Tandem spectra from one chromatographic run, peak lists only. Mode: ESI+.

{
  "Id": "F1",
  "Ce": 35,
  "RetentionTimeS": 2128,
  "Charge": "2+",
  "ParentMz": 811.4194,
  "mz_array": [736.6001, 680.1194, 788.0893, 1164.5608, 737.5585, 666.1021, 722.6745, 1165.5613, 681.0878, 1221.5587, 1065.4447, 793.7885, 789.0281, 1222.5918],
  "intensity_array": [999, 425, 178, 172, 144, 132, 114, 91, 83, 77, 67, 57, 48, 45]
}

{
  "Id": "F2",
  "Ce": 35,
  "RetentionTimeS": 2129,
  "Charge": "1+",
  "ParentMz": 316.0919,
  "mz_array": [298.2212, 274.8248, 273.1352, 261.0217, 270.2142, 280.2277, 306.9654, 224.1925, 297.1045, 256.1983, 272.2179, 288.1659, 255.1514, 301.2224],
  "intensity_array": [999, 213, 212, 191, 96, 93, 88, 86, 79, 63, 60, 58, 49, 49]
}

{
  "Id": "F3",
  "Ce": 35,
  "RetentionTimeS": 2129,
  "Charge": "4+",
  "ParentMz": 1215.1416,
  "mz_array": [1775.4114, 1774.7292, 1463.5323, 1462.8658, 1776.0267, 1296.0037, 1453.8766, 1765.9252, 1621.1637, 1308.4904, 1462.2113, 1519.7504, 1483.4396, 1570.2998],
  "intensity_array": [999, 769, 716, 579, 455, 437, 405, 369, 363, 353, 317, 308, 283, 273]
}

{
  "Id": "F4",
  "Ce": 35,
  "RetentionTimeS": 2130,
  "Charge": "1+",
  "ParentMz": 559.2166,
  "mz_array": [471.6841, 462.4993, 546.9125, 472.4149, 465.8146, 509.4622, 503.2737, 503.8747, 456.8954, 547.6884, 456.2358, 537.5810, 541.0746, 463.3690],
  "intensity_array": [999, 637, 175, 131, 128, 120, 70, 69, 66, 59, 53, 46, 45, 42]
}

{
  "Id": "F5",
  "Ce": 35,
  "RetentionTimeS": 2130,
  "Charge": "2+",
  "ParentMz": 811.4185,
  "mz_array": [736.6145, 680.0834, 788.0927, 737.5590, 1164.5402, 722.6332, 666.0889, 680.9999, 1065.5219, 793.2604, 1165.5779, 1221.6035, 801.9299, 728.4214],
  "intensity_array": [999, 479, 217, 179, 156, 153, 122, 92, 84, 73, 72, 59, 59, 46]
}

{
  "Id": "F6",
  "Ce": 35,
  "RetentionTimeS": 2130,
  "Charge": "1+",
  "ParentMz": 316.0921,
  "mz_array": [298.3146, 260.9935, 280.2856, 273.0728, 275.0213, 279.1412, 224.0155, 258.9711, 301.2492, 151.1226, 308.7257, 133.1285, 252.3003, 287.3369],
  "intensity_array": [999, 369, 303, 241, 200, 187, 138, 134, 124, 103, 83, 83, 81, 70]
}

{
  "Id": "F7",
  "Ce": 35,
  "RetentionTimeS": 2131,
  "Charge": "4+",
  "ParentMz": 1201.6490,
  "mz_array": [1143.5068, 1171.7300, 1382.4216, 1187.3755, 1184.5037, 846.9421, 1749.2731, 1000.6179, 646.3081, 1287.0260, 1502.5992, 1022.2175, 873.2029, 1436.1904],
  "intensity_array": [999, 855, 837, 830, 650, 649, 606, 544, 423, 372, 317, 274, 260, 233]
}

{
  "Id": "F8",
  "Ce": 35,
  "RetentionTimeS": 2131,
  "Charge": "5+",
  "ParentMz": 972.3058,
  "mz_array": [1296.4221, 1463.0828, 1108.3757, 1112.8385, 1369.6432, 1132.6675, 707.2498, 1168.1951, 1370.3522, 1184.1312, 595.4839, 1167.5548, 1131.8521, 1196.7682],
  "intensity_array": [999, 716, 478, 468, 465, 457, 370, 365, 361, 348, 343, 342, 340, 303]
}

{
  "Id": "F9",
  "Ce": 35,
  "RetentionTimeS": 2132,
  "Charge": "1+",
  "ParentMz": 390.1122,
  "mz_array": [308.0718, 372.3503, 371.3028, 349.0557, 375.0668, 344.3406, 361.9225, 346.3336, 363.1026, 376.0718, 301.3300, 364.0378, 249.0830, 303.9927],
  "intensity_array": [999, 734, 266, 259, 246, 241, 174, 166, 162, 145, 142, 134, 129, 128]
}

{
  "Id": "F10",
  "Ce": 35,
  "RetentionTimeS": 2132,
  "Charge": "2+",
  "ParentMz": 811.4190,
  "mz_array": [737.0255, 736.2990, 679.8030, 680.4270, 1164.6218, 788.1278, 666.1074, 722.6436, 1165.6498, 681.0327, 793.6169, 1065.5509, 1221.5449, 727.9138],
  "intensity_array": [999, 859, 430, 349, 275, 265, 240, 232, 172, 137, 131, 114, 99, 91]
}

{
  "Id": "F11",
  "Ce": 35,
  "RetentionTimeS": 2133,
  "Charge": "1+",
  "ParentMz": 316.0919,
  "mz_array": [298.1263, 260.9531, 274.7607, 307.8822, 279.0663, 273.1378, 286.1190, 151.0452, 271.0576, 272.2392, 288.2715, 161.0344, 133.0428, 135.1026],
  "intensity_array": [999, 604, 228, 186, 179, 177, 158, 131, 130, 111, 106, 106, 99, 95]
}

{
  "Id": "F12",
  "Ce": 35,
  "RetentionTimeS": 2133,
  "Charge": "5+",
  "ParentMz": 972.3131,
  "mz_array": [1370.0010, 1462.9462, 1296.1166, 1296.7201, 1168.3374, 901.7541, 1297.3312, 1132.5740, 1112.9220, 1463.8998, 1370.7667, 654.7945, 1167.5135, 601.6411],
  "intensity_array": [999, 835, 825, 785, 638, 591, 574, 562, 550, 550, 434, 393, 392, 387]
}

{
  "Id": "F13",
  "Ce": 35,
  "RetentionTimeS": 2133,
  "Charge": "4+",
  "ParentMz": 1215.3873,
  "mz_array": [1775.6659, 1462.9966, 1774.7362, 1463.8746, 1296.4429, 1620.5927, 1183.7808, 1766.2219, 1519.6678, 1369.6957, 1453.8157, 1370.5116, 1569.8561, 1570.5562],
  "intensity_array": [999, 599, 264, 254, 237, 182, 170, 161, 144, 132, 129, 126, 123, 119]
}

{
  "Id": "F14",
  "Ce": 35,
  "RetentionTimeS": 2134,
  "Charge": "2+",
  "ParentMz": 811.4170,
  "mz_array": [736.3809, 737.0950, 680.1086, 788.1519, 1164.6042, 722.6315, 1165.5591, 681.0941, 793.6887, 1065.4937, 666.5942, 1221.5848, 665.8825, 801.7785],
  "intensity_array": [999, 872, 853, 340, 259, 210, 174, 130, 126, 108, 106, 103, 97, 92]
}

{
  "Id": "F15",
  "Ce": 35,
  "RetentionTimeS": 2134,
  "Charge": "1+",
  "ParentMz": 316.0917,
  "mz_array": [260.9644, 275.0721, 272.8773, 300.9709, 287.3019, 309.0641, 288.2214, 133.0758, 151.1288, 292.7034, 280.3239, 268.2082, 270.2492, 258.8792],
  "intensity_array": [999, 626, 360, 204, 177, 147, 146, 135, 125, 122, 92, 73, 73, 66]
}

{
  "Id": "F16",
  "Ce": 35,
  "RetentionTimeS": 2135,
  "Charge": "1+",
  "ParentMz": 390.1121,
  "mz_array": [372.3709, 307.9925, 375.0223, 344.1824, 164.2020, 373.8372, 298.1673, 190.2394, 317.8208, 346.3318, 376.1657, 325.1973, 331.4032, 366.8290],
  "intensity_array": [999, 669, 545, 280, 185, 152, 149, 137, 117, 115, 100, 97, 93, 93]
}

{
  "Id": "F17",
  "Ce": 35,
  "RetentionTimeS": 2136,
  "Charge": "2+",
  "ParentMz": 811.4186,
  "mz_array": [736.3494, 737.0613, 680.0847, 1164.5736, 788.0804, 722.6665, 1165.5773, 666.1245, 1065.5432, 681.1285, 1221.5747, 801.7172, 1222.5939, 728.0781],
  "intensity_array": [999, 907, 827, 285, 269, 225, 185, 167, 133, 132, 115, 113, 90, 73]
}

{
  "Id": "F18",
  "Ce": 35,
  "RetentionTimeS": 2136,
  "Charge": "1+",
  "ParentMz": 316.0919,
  "mz_array": [298.0549, 261.0772, 272.9695, 274.9597, 296.7995, 280.0735, 300.2639, 278.8959, 232.0857, 191.2358, 133.0605, 218.0615, 289.2634, 220.9888],
  "intensity_array": [999, 903, 708, 354, 302, 235, 188, 184, 184, 151, 150, 146, 143, 135]
}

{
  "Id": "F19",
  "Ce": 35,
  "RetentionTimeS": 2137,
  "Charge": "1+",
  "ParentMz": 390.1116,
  "mz_array": [308.0593, 372.2263, 348.8237, 374.9330, 371.3329, 376.1952, 344.1963, 165.1346, 234.0699, 381.1180, 335.9804, 330.3976, 361.9332, 329.3304],
  "intensity_array": [999, 959, 742, 700, 477, 453, 353, 350, 259, 258, 240, 232, 224, 177]
}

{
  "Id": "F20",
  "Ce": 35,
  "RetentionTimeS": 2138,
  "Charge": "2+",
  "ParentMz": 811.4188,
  "mz_array": [736.6257, 680.1129, 737.6295, 1164.5887, 666.0462, 787.8718, 1165.5544, 788.5848, 681.1077, 1065.4564, 1221.5581, 723.1048, 722.3154, 793.6639],
  "intensity_array": [999, 450, 172, 161, 132, 121, 111, 110, 88, 79, 70, 64, 64, 63]
}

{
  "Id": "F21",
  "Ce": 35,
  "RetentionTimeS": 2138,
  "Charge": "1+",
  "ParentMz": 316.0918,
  "mz_array": [298.3195, 274.9688, 261.0085, 307.1573, 279.0737, 272.2426, 272.9085, 288.2529, 263.0051, 301.1259, 294.1887, 151.0990, 270.2123, 286.7100],
  "intensity_array": [999, 479, 455, 231, 199, 195, 188, 169, 153, 148, 140, 124, 106, 90]
}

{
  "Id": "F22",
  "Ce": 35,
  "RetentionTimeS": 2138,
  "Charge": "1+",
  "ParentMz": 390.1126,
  "mz_array": [307.9488, 372.2172, 371.1714, 373.2313, 374.9225, 334.0860, 347.0643, 344.1603, 343.0732, 345.0303, 321.8297, 349.0181, 381.0600, 283.2910],
  "intensity_array": [999, 797, 540, 338, 326, 310, 249, 243, 229, 212, 170, 149, 143, 141]
}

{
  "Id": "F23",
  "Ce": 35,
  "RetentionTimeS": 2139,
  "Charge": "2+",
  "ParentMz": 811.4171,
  "mz_array": [736.3515, 737.0629, 680.1299, 1164.5629, 787.9482, 722.6296, 788.6275, 666.1581, 1165.5566, 681.0494, 793.3271, 1065.4568, 1221.5745, 801.9879],
  "intensity_array": [999, 974, 886, 271, 210, 200, 200, 183, 153, 131, 114, 113, 105, 81]
}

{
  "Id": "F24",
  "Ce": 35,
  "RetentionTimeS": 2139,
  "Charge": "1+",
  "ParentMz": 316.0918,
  "mz_array": [298.1041, 280.1551, 260.9642, 272.8466, 288.2119, 297.2184, 274.2192, 275.1569, 299.0114, 224.0977, 259.0990, 263.0515, 219.0968, 308.7351],
  "intensity_array": [999, 381, 346, 332, 297, 233, 210, 197, 132, 125, 123, 119, 111, 100]
}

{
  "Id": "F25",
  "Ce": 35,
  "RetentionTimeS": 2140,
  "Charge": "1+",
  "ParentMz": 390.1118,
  "mz_array": [308.0145, 372.3244, 344.2697, 360.6712, 362.2262, 354.1397, 362.9144, 322.0151, 334.9839, 294.1279, 366.8161, 382.0791, 347.1969, 288.3279],
  "intensity_array": [999, 864, 297, 260, 255, 245, 204, 197, 181, 174, 170, 152, 151, 144]
}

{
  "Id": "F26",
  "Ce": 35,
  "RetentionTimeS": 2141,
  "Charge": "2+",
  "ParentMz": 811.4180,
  "mz_array": [736.5887, 679.8615, 680.5579, 1164.5963, 737.4871, 788.0947, 722.6321, 666.0375, 1165.5676, 793.3122, 1065.4705, 801.9472, 1221.5963, 789.0465],
  "intensity_array": [999, 327, 266, 187, 178, 175, 112, 105, 97, 90, 75, 60, 57, 56]
}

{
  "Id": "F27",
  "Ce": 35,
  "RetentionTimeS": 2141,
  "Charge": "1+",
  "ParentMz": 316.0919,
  "mz_array": [298.2188, 260.9562, 275.0435, 280.2735, 297.2860, 274.1717, 271.9783, 224.2061, 279.1914, 242.2111, 249.2863, 132.8761, 307.3778, 301.0304],
  "intensity_array": [999, 285, 245, 208, 195, 149, 103, 103, 90, 83, 72, 69, 64, 50]
}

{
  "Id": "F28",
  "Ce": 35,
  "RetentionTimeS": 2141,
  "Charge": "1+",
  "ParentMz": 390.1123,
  "mz_array": [372.1869, 344.1769, 308.0440, 374.9743, 381.8878, 334.8555, 263.0801, 349.0332, 300.0428, 297.9581, 376.0139, 163.9988, 298.8890, 358.2075],
  "intensity_array": [999, 941, 715, 659, 492, 298, 267, 266, 241, 232, 199, 196, 185, 185]
}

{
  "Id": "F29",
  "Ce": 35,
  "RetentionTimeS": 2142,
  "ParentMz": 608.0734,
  "mz_array": [589.9828, 441.8903, 395.2363, 591.9757, 426.9926, 575.9120, 367.7204, 353.0953, 396.2824, 561.0773, 350.0271, 516.0316, 577.0995, 348.1666],
  "intensity_array": [999, 776, 450, 219, 170, 153, 141, 88, 88, 87, 74, 72, 62, 49]
}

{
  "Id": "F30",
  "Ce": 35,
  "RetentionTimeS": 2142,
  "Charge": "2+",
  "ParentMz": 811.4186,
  "mz_array": [736.5729, 680.0872, 737.4811, 1164.5905, 666.0669, 787.8557, 681.0135, 722.6151, 1165.5621, 788.5732, 793.2921, 1065.5095, 801.7012, 1221.5896],
  "intensity_array": [999, 490, 190, 176, 142, 120, 119, 115, 103, 94, 92, 75, 71, 68]
}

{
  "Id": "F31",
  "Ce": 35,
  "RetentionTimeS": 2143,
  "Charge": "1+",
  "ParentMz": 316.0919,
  "mz_array": [298.0596, 280.2725, 260.9263, 278.8499, 270.2520, 249.8901, 273.0710, 134.0884, 288.0916, 245.0529, 268.2496, 300.0903, 133.0694, 296.9650],
  "intensity_array": [999, 737, 715, 305, 236, 185, 172, 157, 154, 117, 113, 109, 106, 102]
}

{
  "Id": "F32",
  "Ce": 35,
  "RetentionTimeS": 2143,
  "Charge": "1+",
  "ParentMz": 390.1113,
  "mz_array": [372.3805, 344.1963, 308.0175, 375.0555, 371.4529, 353.8704, 346.2972, 343.1357, 164.9572, 300.1957, 374.0494, 305.9755, 251.3026, 387.1051],
  "intensity_array": [999, 764, 710, 681, 662, 260, 252, 228, 227, 221, 215, 178, 159, 157]
}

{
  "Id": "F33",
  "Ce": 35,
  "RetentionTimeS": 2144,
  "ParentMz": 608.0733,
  "mz_array": [589.9524, 441.9595, 395.2172, 591.9134, 427.0119, 396.2101, 367.8553, 352.9745, 576.1295, 441.3233, 349.9869, 561.0586, 348.1595, 516.0755],
  "intensity_array": [999, 734, 563, 282, 196, 134, 134, 111, 104, 98, 94, 91, 88, 75]
}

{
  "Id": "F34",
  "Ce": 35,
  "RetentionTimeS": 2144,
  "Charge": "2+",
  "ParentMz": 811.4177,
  "mz_array": [736.5701, 680.0845, 737.4898, 1164.5848, 788.6056, 666.0934, 722.7108, 1165.5527, 787.9114, 680.9680, 1065.5181, 793.2238, 1221.5371, 727.6947],
  "intensity_array": [999, 458, 196, 165, 123, 122, 119, 112, 107, 80, 75, 68, 61, 48]
}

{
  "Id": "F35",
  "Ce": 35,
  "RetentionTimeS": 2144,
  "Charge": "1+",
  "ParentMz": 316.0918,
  "mz_array": [298.1182, 260.9995, 274.9114, 272.9189, 300.0537, 316.0941, 251.0182, 271.9158, 307.9518, 262.3293, 306.8766, 279.1773, 291.1408, 287.2070],
  "intensity_array": [999, 429, 188, 185, 148, 125, 103, 75, 75, 73, 73, 72, 71, 70]
}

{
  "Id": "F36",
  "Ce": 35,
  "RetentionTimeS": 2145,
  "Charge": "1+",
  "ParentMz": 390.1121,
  "mz_array": [307.9795, 372.1831, 374.8378, 371.1948, 376.1529, 341.1971, 353.3296, 381.8134, 388.0512, 343.8461, 322.0074, 320.8390, 346.3904, 326.1430],
  "intensity_array": [999, 961, 755, 636, 606, 232, 215, 213, 199, 196, 173, 153, 152, 140]
}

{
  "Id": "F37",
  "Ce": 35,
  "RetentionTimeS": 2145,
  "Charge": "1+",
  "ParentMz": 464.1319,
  "mz_array": [446.2403, 445.3801, 448.9451, 418.2466, 376.2116, 422.8327, 207.9117, 405.3026, 447.1605, 209.0297, 420.4184, 393.3581, 342.7708, 451.9475],
  "intensity_array": [999, 888, 478, 285, 270, 248, 237, 229, 219, 198, 194, 181, 180, 177]
}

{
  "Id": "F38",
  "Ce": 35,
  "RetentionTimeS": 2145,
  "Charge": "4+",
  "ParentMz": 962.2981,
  "mz_array": [1091.8938, 1124.8879, 879.4214, 1003.8098, 917.0651, 1037.5485, 846.3156, 1118.4255, 1085.7319, 817.3635, 473.0294, 1209.4111, 1119.1517, 572.1350],
  "intensity_array": [999, 569, 430, 362, 293, 219, 196, 162, 161, 135, 127, 114, 101, 100]
}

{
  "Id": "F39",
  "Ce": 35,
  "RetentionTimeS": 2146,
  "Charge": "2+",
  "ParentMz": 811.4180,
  "mz_array": [736.3585, 737.0568, 680.0917, 1164.6150, 722.6927, 788.1506, 1165.5963, 681.0203, 665.8003, 1065.5455, 801.7199, 1221.6151, 793.4279, 666.5583],
  "intensity_array": [999, 847, 703, 264, 263, 258, 139, 138, 117, 115, 97, 91, 84, 82]
}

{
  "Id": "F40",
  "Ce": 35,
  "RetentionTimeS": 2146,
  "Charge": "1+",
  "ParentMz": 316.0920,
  "mz_array": [298.2477, 260.9676, 280.2546, 274.9746, 273.2151, 288.0238, 302.1134, 300.0111, 283.8465, 300.9691, 309.3744, 270.2608, 292.9187, 274.0815],
  "intensity_array": [999, 759, 250, 239, 230, 211, 141, 131, 105, 99, 92, 89, 87, 86]
}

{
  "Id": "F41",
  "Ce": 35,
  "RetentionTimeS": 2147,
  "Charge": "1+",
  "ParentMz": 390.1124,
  "mz_array": [308.0453, 372.2036, 371.2566, 346.2228, 344.2621, 375.1382, 349.1893, 354.1736, 297.9296, 362.4080, 376.1013, 364.3774, 302.1886, 164.1196],
  "intensity_array": [999, 790, 430, 308, 300, 289, 263, 238, 231, 199, 190, 186, 172, 169]
}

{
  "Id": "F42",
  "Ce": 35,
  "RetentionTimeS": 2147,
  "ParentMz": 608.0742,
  "mz_array": [589.9832, 441.9621, 395.2723, 591.9402, 426.9900, 367.8218, 348.1863, 576.0455, 396.2729, 561.0069, 353.0458, 349.9617, 516.0943, 577.0981],
  "intensity_array": [999, 694, 368, 207, 165, 124, 122, 106, 91, 77, 74, 71, 53, 49]
}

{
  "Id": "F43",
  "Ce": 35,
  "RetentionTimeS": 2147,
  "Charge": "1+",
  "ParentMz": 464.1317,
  "mz_array": [446.1059, 444.9992, 313.3132, 423.1773, 385.3892, 418.9098, 418.1125, 208.9259, 449.3185, 435.9626, 319.0426, 365.3733, 427.0023, 454.7579],
  "intensity_array": [999, 343, 280, 279, 273, 265, 254, 232, 219, 209, 205, 200, 160, 159]
}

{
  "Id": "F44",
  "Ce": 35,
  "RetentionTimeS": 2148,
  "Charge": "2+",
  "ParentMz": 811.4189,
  "mz_array": [736.5981, 680.0975, 1164.5325, 788.0753, 737.5656, 666.0557, 722.6922, 681.0238, 1165.5391, 793.5667, 1065.5330, 1221.6138, 1066.4905, 801.3931],
  "intensity_array": [999, 475, 152, 145, 136, 111, 103, 85, 78, 62, 61, 54, 48, 40]
}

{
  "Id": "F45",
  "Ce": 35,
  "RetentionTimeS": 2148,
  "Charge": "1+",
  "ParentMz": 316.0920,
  "mz_array": [298.1181, 260.9352, 273.0050, 275.1392, 294.8840, 270.3107, 274.3224, 284.3534, 301.1128, 279.0181, 299.2855, 297.0081, 307.1965, 288.0991],
  "intensity_array": [999, 516, 391, 166, 136, 120, 117, 110, 110, 96, 90, 89, 83, 74]
}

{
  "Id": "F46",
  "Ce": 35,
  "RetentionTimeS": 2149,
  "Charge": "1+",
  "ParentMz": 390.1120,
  "mz_array": [307.9678, 372.2341, 344.1626, 374.9903, 361.3847, 342.9966, 369.9876, 371.3904, 362.2485, 164.1668, 380.7874, 257.3014, 302.2533, 354.3700],
  "intensity_array": [999, 774, 604, 502, 364, 338, 310, 292, 268, 258, 248, 243, 232, 225]
}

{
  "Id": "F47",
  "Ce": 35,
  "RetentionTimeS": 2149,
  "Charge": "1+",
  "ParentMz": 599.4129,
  "mz_array": [221.1264, 507.2949, 391.3484, 581.3052, 427.4391, 203.1887, 419.3389, 299.2964, 365.2846, 247.2505, 563.3972, 373.3400, 287.2436, 209.2549],
  "intensity_array": [999, 333, 288, 288, 204, 145, 117, 113, 87, 86, 83, 74, 67, 63]
}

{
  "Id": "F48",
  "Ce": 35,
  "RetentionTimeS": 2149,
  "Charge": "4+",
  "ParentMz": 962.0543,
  "mz_array": [1091.9282, 1124.9963, 879.4635, 1003.8428, 1037.4441, 1162.5354, 846.3622, 917.1227, 1118.5779, 1209.2006, 572.2424, 817.3692, 1096.1459, 473.0457],
  "intensity_array": [999, 724, 588, 343, 238, 228, 225, 202, 195, 148, 137, 130, 113, 98]
}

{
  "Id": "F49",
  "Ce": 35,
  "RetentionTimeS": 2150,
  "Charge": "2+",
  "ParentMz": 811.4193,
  "mz_array": [736.6243, 680.0933, 788.1133, 737.5893, 1164.5135, 722.6616, 1165.5341, 681.0554, 665.8203, 1065.5133, 1221.5789, 666.5434, 793.6240, 801.7147],
  "intensity_array": [999, 475, 198, 166, 134, 114, 106, 97, 85, 70, 67, 60, 58, 56]
}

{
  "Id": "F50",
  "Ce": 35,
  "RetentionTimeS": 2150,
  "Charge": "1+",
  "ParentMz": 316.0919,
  "mz_array": [298.3526, 260.9805, 297.6920, 280.2529, 273.0565, 270.3060, 293.3047, 274.7177, 151.0937, 133.0259, 224.0060, 281.9373, 245.1198, 294.1383],
  "intensity_array": [999, 591, 358, 229, 225, 175, 138, 118, 112, 102, 88, 83, 71, 68]
}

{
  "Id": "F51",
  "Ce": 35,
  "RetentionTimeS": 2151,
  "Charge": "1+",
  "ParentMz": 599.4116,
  "mz_array": [221.2090, 507.2693, 581.3616, 391.3628, 427.2585, 203.2126, 299.2390, 419.3408, 247.1849, 365.2253, 287.2725, 301.2225, 563.3273, 373.2733],
  "intensity_array": [999, 366, 365, 349, 226, 142, 142, 118, 111, 90, 81, 80, 65, 64]
}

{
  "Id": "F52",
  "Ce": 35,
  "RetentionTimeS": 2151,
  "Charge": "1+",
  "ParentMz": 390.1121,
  "mz_array": [308.0405, 372.2617, 371.3603, 354.3158, 342.6872, 375.0047, 345.3373, 321.8771, 164.1287, 375.9665, 349.2251, 335.1452, 348.2726, 344.3078],
  "intensity_array": [999, 693, 394, 366, 352, 305, 215, 170, 169, 167, 165, 165, 113, 113]
}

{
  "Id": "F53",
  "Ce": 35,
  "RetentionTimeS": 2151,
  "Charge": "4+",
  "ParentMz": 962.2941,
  "mz_array": [1091.9548, 1124.8307, 879.3714, 917.1089, 1003.8797, 1037.5221, 846.4047, 1162.6621, 1118.9486, 473.1129, 572.1094, 1125.6189, 359.9962, 1209.2086],
  "intensity_array": [999, 726, 565, 398, 320, 294, 281, 233, 208, 180, 172, 149, 143, 143]
}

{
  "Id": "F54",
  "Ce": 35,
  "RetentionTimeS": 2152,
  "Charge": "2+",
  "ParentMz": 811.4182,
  "mz_array": [736.5473, 680.0775, 788.1832, 737.5891, 1164.5454, 1165.5824, 681.0128, 801.7083, 723.0765, 666.4887, 1065.4700, 793.2578, 722.3901, 1221.5601],
  "intensity_array": [999, 461, 220, 192, 165, 111, 91, 77, 74, 68, 67, 64, 61, 58]
}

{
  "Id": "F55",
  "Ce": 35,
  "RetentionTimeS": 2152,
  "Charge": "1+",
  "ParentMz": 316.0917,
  "mz_array": [298.2511, 261.0846, 273.3423, 151.1631, 275.0481, 292.9160, 255.1981, 150.1655, 307.0781, 270.1239, 287.1861, 308.0175, 299.1034, 133.9146],
  "intensity_array": [999, 771, 699, 351, 293, 287, 217, 185, 183, 155, 133, 121, 118, 117]
}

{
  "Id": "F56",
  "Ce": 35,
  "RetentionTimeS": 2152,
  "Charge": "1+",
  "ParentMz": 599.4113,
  "mz_array": [221.1403, 507.2475, 581.3646, 427.3317, 391.3446, 419.3351, 247.2366, 299.3712, 203.1992, 563.2835, 287.2917, 365.3623, 373.3354, 453.3752],
  "intensity_array": [999, 429, 394, 278, 273, 146, 124, 123, 115, 85, 84, 82, 70, 55]
}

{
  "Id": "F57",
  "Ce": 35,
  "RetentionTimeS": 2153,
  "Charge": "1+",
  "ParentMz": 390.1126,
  "mz_array": [372.2278, 308.1193, 374.2588, 376.0107, 344.1773, 354.1256, 346.2023, 343.0737, 381.8460, 375.0755, 349.0738, 334.9645, 334.1990, 362.1817],
  "intensity_array": [999, 348, 254, 244, 216, 201, 168, 156, 155, 148, 146, 126, 125, 103]
}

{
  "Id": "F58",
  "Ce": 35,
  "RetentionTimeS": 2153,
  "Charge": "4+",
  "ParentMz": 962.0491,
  "mz_array": [1091.9462, 1124.9266, 879.6444, 917.1862, 1003.9023, 846.3139, 879.0431, 1037.4966, 1162.7141, 572.1208, 1209.2627, 473.0127, 1119.2163, 1086.0973],
  "intensity_array": [999, 826, 383, 368, 333, 230, 226, 220, 201, 195, 122, 122, 109, 99]
}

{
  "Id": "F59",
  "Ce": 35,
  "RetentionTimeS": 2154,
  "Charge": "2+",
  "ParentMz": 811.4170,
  "mz_array": [736.6068, 680.4955, 679.8316, 788.1236, 1164.5873, 737.5419, 722.6763, 1165.5793, 1065.4795, 665.8815, 666.6358, 1221.5994, 793.5867, 801.7263],
  "intensity_array": [999, 298, 260, 176, 168, 148, 106, 96, 73, 70, 63, 63, 58, 55]
}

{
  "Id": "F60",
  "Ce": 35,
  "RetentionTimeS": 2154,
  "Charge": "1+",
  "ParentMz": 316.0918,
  "mz_array": [261.0894, 273.1579, 300.2355, 274.9083, 219.0654, 280.3346, 288.1073, 308.9855, 306.7774, 151.1984, 133.0977, 178.0380, 288.7473, 227.2644],
  "intensity_array": [999, 437, 320, 293, 250, 241, 233, 227, 212, 168, 142, 132, 128, 127]
}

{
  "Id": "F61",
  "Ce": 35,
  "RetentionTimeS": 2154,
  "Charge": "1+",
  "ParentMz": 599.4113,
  "mz_array": [221.2257, 391.3229, 507.2804, 581.4090, 427.3542, 203.1361, 299.3073, 419.3258, 247.2202, 365.1828, 563.4534, 543.3707, 373.2391, 441.4271],
  "intensity_array": [999, 342, 339, 280, 215, 158, 150, 146, 122, 100, 79, 73, 68, 61]
}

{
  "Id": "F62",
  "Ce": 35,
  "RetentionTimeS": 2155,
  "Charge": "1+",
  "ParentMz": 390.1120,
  "mz_array": [307.9719, 372.2071, 375.2669, 349.0111, 346.1292, 353.6652, 376.1961, 357.2524, 330.1883, 317.9941, 361.6637, 331.2178, 164.1666, 343.8101],
  "intensity_array": [999, 752, 368, 356, 298, 293, 290, 258, 255, 247, 225, 195, 182, 178]
}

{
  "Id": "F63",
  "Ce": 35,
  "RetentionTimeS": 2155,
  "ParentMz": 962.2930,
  "mz_array": [879.4424, 917.1456, 846.6199, 572.1182, 817.4125, 473.1008, 360.1307, 734.9874, 846.0096, 836.2863, 917.9580, 880.4012, 746.0082, 783.6344],
  "intensity_array": [999, 606, 285, 259, 258, 201, 162, 118, 102, 83, 72, 71, 67, 60]
}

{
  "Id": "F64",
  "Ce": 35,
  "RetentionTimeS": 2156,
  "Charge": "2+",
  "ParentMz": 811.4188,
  "mz_array": [736.6093, 680.1292, 1164.5513, 737.5418, 722.4006, 787.9016, 1165.5281, 788.5944, 666.5952, 1065.4917, 793.2249, 723.1188, 680.9642, 1221.5563],
  "intensity_array": [999, 486, 159, 148, 92, 91, 89, 87, 79, 70, 62, 60, 59, 57]
}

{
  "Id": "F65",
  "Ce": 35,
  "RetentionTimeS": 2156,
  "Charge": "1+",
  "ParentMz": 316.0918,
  "mz_array": [298.2992, 261.0825, 297.6827, 280.2970, 284.9270, 274.9010, 278.8721, 299.1104, 244.1935, 273.8751, 216.7761, 200.8684, 273.0384, 97.1264],
  "intensity_array": [999, 594, 590, 354, 244, 225, 185, 130, 118, 109, 108, 103, 99, 96]
}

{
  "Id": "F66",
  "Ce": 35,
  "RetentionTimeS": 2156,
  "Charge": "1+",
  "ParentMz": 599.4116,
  "mz_array": [221.1764, 581.3124, 507.2141, 391.3624, 427.3107, 299.1884, 419.3589, 203.1461, 247.2014, 365.3554, 563.4683, 207.1541, 525.2944, 287.1036],
  "intensity_array": [999, 320, 290, 261, 214, 152, 101, 92, 91, 82, 77, 70, 67, 59]
}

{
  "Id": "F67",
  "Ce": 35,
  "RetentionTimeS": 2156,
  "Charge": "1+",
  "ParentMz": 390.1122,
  "mz_array": [372.2091, 308.0104, 344.2764, 375.0913, 371.4203, 315.8935, 348.9362, 375.8850, 361.2580, 231.1579, 326.3967, 352.8053, 347.2132, 302.2734],
  "intensity_array": [999, 624, 519, 399, 330, 325, 276, 273, 265, 255, 244, 234, 222, 208]
}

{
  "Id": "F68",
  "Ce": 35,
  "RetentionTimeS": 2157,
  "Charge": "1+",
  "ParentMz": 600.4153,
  "mz_array": [221.1739, 581.3235, 391.2728, 507.3327, 427.3766, 582.3782, 419.4106, 299.2426, 203.1423, 222.2090, 247.2984, 365.2602, 508.3246, 392.3024],
  "intensity_array": [999, 354, 304, 284, 216, 136, 133, 130, 112, 95, 93, 90, 82, 80]
}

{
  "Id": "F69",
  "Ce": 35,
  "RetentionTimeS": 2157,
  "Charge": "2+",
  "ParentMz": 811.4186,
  "mz_array": [736.5997, 680.0689, 788.1312, 737.5553, 1164.6398, 666.1644, 1165.5953, 681.1332, 1065.4982, 722.3929, 723.0741, 801.7310, 1221.6091, 789.0574],
  "intensity_array": [999, 510, 187, 186, 155, 142, 103, 93, 85, 77, 77, 75, 75, 64]
}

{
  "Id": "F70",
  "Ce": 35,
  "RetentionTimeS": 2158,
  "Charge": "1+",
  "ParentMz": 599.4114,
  "mz_array": [221.1560, 507.2394, 391.2731, 427.3342, 581.4077, 247.2494, 203.2566, 373.3708, 299.3241, 563.4877, 365.2535, 419.3582, 235.2220, 281.2288],
  "intensity_array": [999, 325, 313, 240, 233, 120, 106, 84, 84, 80, 66, 65, 58, 57]
}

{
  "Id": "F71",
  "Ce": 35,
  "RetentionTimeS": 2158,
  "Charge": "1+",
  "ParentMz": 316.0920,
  "mz_array": [261.0324, 298.3381, 297.0530, 273.1352, 132.9554, 279.2455, 258.1390, 306.6830, 287.8525, 150.9550, 195.0645, 259.1733, 272.3345, 227.1615],
  "intensity_array": [999, 711, 593, 328, 155, 154, 137, 133, 131, 120, 114, 109, 102, 91]
}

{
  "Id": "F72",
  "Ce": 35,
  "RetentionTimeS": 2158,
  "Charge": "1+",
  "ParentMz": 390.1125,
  "mz_array": [307.9124, 375.1631, 371.3933, 372.3719, 364.1230, 362.3115, 345.9582, 344.1915, 218.1164, 333.2796, 382.3067, 253.8445, 380.8892, 367.2348],
  "intensity_array": [999, 788, 753, 531, 254, 246, 245, 222, 219, 212, 208, 192, 181, 180]
}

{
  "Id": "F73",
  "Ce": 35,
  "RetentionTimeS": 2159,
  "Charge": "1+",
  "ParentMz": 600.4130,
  "mz_array": [221.1485, 507.2953, 391.2577, 581.4149, 427.2618, 299.2211, 419.2808, 203.1954, 582.4393, 222.1781, 365.2554, 247.2179, 508.4183, 207.1623],
  "intensity_array": [999, 334, 334, 322, 193, 158, 135, 131, 129, 117, 87, 86, 85, 71]
}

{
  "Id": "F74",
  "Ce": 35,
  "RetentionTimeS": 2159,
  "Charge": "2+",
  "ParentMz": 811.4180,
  "mz_array": [736.5965, 680.0717, 737.5917, 1164.6075, 681.0125, 788.5231, 1165.5527, 666.5430, 723.1501, 1065.5747, 787.8434, 665.7828, 1221.5500, 793.1393],
  "intensity_array": [999, 478, 212, 171, 116, 109, 101, 98, 89, 84, 82, 74, 63, 62]
}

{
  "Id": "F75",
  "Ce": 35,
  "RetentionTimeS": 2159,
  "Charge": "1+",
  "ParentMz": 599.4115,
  "mz_array": [221.2161, 507.3508, 391.3113, 581.4771, 427.3433, 299.3054, 203.2457, 419.3369, 247.2003, 207.1305, 563.4901, 365.2927, 211.1514, 287.1929],
  "intensity_array": [999, 358, 353, 293, 238, 142, 133, 114, 102, 80, 64, 58, 56, 54]
}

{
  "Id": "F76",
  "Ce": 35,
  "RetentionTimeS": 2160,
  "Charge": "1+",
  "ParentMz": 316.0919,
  "mz_array": [298.2303, 260.9505, 280.2936, 269.9700, 279.0482, 304.3138, 287.2674, 224.2284, 282.1808, 296.1864, 302.0911, 284.2323, 221.1905, 133.0985],
  "intensity_array": [999, 356, 250, 147, 136, 129, 128, 106, 96, 80, 75, 60, 55, 55]
}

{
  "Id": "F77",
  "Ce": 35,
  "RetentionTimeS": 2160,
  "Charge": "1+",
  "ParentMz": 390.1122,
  "mz_array": [307.9551, 372.2748, 375.0272, 344.1759, 371.3268, 322.0788, 251.2928, 297.9938, 335.0821, 345.3999, 369.1579, 343.3917, 374.2225, 334.0349],
  "intensity_array": [999, 611, 366, 276, 215, 194, 144, 104, 96, 93, 87, 86, 83, 78]
}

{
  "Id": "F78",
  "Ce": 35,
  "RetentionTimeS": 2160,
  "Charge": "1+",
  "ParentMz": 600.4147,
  "mz_array": [221.2289, 581.3850, 391.3096, 507.3821, 427.3331, 582.4338, 299.2070, 419.2386, 222.2781, 203.0778, 508.4401, 247.1620, 373.2233, 392.3452],
  "intensity_array": [999, 406, 355, 355, 205, 178, 155, 150, 128, 127, 109, 98, 79, 79]
}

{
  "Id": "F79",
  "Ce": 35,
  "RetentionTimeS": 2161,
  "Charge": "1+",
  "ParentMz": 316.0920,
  "mz_array": [298.2881, 261.0992, 280.3192, 272.9965, 224.0293, 296.0002, 307.2947, 278.8552, 274.8485, 300.0838, 150.9164, 270.3025, 284.3005, 308.7729],
  "intensity_array": [999, 595, 271, 190, 124, 111, 110, 102, 99, 98, 78, 68, 55, 53]
}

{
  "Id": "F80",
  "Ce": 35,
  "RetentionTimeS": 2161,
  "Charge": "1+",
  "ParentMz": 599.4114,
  "mz_array": [221.1767, 581.4444, 507.3566, 391.3340, 427.2660, 203.2036, 299.3163, 419.4034, 247.2054, 365.2642, 563.3712, 207.1607, 441.4501, 453.3382],
  "intensity_array": [999, 336, 322, 281, 218, 138, 130, 112, 94, 80, 69, 63, 59, 55]
}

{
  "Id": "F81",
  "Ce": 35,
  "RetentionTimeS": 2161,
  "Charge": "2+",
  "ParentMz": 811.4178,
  "mz_array": [737.0342, 736.2975, 679.8646, 680.5817, 1164.5011, 788.6298, 666.0646, 1165.5935, 787.8685, 1065.5299, 793.6289, 722.4638, 1221.5900, 723.1502],
  "intensity_array": [999, 839, 422, 391, 280, 189, 182, 171, 162, 140, 139, 123, 90, 86]
}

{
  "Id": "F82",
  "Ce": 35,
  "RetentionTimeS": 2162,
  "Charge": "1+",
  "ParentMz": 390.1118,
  "mz_array": [307.9951, 372.3308, 376.0070, 164.1232, 375.1061, 371.2326, 344.1281, 349.0062, 380.1669, 326.3515, 330.1432, 381.6748, 322.1497, 281.1066],
  "intensity_array": [999, 720, 523, 405, 368, 339, 337, 306, 296, 193, 186, 184, 183, 167]
}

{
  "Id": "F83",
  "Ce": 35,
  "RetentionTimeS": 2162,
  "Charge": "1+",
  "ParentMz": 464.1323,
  "mz_array": [446.2442, 445.2948, 418.2063, 412.1607, 328.7155, 426.7157, 447.9999, 421.1095, 374.0097, 209.1109, 419.8679, 449.0838, 335.2299, 401.2174],
  "intensity_array": [999, 526, 405, 287, 194, 188, 185, 181, 173, 157, 150, 146, 145, 143]
}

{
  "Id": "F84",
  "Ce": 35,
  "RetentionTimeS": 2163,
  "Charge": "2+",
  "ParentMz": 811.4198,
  "mz_array": [736.3337, 737.0584, 680.0392, 788.1160, 1164.5530, 1165.6039, 681.0098, 665.8536, 666.5491, 793.2916, 722.4268, 1065.4429, 723.1737, 1221.6051],
  "intensity_array": [999, 838, 706, 290, 259, 174, 148, 136, 133, 131, 128, 121, 95, 85]
}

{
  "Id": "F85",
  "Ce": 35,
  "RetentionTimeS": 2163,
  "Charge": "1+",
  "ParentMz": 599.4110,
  "mz_array": [221.1190, 507.3141, 391.2765, 427.3737, 581.4765, 299.1826, 247.1215, 419.3531, 203.2022, 207.2128, 563.4394, 365.2433, 373.3445, 453.4214],
  "intensity_array": [999, 392, 358, 282, 237, 190, 163, 159, 147, 86, 78, 70, 66, 60]
}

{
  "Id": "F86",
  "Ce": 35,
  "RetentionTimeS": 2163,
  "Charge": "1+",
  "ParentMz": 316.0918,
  "mz_array": [298.2350, 260.9768, 280.2958, 273.0992, 132.9671, 288.3479, 307.7573, 274.0940, 275.0930, 301.2352, 262.3055, 279.1548, 284.2798, 267.3226],
  "intensity_array": [999, 590, 365, 254, 213, 194, 159, 150, 145, 77, 71, 66, 61, 60]
}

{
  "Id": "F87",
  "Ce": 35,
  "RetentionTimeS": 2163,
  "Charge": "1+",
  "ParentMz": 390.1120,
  "mz_array": [308.1066, 375.9528, 375.0552, 371.8239, 344.3172, 330.2461, 343.2143, 374.1588, 319.1078, 313.3492, 322.0247, 306.2424, 354.2914, 358.1907],
  "intensity_array": [999, 769, 578, 512, 475, 283, 227, 218, 217, 212, 182, 175, 166, 152]
}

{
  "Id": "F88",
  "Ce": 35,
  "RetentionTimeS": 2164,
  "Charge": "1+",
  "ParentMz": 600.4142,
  "mz_array": [221.1235, 507.3306, 581.3968, 391.2692, 427.3264, 299.2416, 582.4560, 419.3340, 222.1655, 365.2420, 508.4848, 247.2101, 392.3006, 209.1312],
  "intensity_array": [999, 362, 343, 341, 179, 138, 135, 109, 100, 95, 88, 80, 75, 73]
}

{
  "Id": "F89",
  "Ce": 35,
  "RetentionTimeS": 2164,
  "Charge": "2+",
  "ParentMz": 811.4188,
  "mz_array": [736.3511, 737.0594, 680.0572, 1164.6111, 788.1273, 722.6175, 666.1551, 681.0646, 1165.5663, 1221.5780, 1065.5356, 801.7411, 723.5228, 789.0179],
  "intensity_array": [999, 893, 829, 273, 257, 234, 227, 173, 154, 113, 108, 97, 94, 88]
}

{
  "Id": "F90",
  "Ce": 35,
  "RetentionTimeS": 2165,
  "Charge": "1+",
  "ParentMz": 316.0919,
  "mz_array": [298.2766, 280.3353, 260.9629, 307.3010, 270.3137, 273.0077, 275.0105, 288.0015, 274.1924, 278.7787, 106.1407, 208.1442, 255.2258, 256.0620],
  "intensity_array": [999, 379, 368, 226, 121, 97, 95, 94, 79, 73, 71, 71, 65, 65]
}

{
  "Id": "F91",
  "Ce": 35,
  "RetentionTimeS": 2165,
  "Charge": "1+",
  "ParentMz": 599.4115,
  "mz_array": [221.1598, 507.2465, 581.3271, 391.2996, 427.3116, 203.1832, 419.2967, 247.2439, 299.3131, 563.3659, 287.2490, 373.3869, 365.3098, 207.1175],
  "intensity_array": [999, 350, 332, 326, 204, 128, 128, 119, 112, 91, 76, 67, 66, 62]
}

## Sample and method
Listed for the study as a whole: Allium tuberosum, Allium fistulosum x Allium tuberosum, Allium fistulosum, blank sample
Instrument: LTQ-FT (Thermo Fisher Scientific)
Sample: organism: Allium tuberosum; cultivar: Kinumidori; tissue: leaf
Project: Comaparaive metabolite analysis of three Allium species
Repository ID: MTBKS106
